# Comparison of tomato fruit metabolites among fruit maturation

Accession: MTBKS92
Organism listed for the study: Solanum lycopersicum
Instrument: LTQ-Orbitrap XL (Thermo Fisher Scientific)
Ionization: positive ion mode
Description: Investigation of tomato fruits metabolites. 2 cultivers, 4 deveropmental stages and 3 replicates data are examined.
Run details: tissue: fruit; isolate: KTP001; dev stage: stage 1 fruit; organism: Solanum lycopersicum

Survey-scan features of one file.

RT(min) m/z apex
13.29 492.186 8.5e4
13.32 368.155 9.1e4
13.35 432.280 6.1e4
13.38 577.916 3.4e4
13.38 577.967 3.0e4
13.41 577.802 3.8e4
13.44 321.192 1.5e5
13.44 420.223 1.3e5
13.44 419.191 5.9e4
13.44 153.127 5.8e4
13.44 577.752 5.0e4
13.44 437.202 4.4e4
13.47 258.170 1.4e5
13.47 232.191 1.2e5
13.47 240.159 7.6e4
13.47 199.197 6.8e4
13.47 327.075 5.1e4
13.47 577.738 4.6e4
13.47 237.187 3.6e4
13.54 577.982 3.3e4
13.57 330.134 7.4e4
13.57 197.081 4.3e4
13.57 509.213 3.0e4
13.66 327.084 4.7e4
13.66 339.107 3.3e4
13.72 578.000 3.8e4
13.75 199.194 5.2e4
13.78 199.181 7.1e4
13.78 327.079 4.2e4
13.82 144.066 3.3e4
13.88 207.065 4.0e4
13.88 387.129 3.5e4
13.94 135.117 1.7e5
13.94 333.191 7.1e4
13.94 107.086 6.1e4
13.94 327.079 4.5e4
13.94 137.132 3.1e4
13.94 353.166 2.9e4
13.97 153.127 1.3e5
13.97 374.144 1.3e5
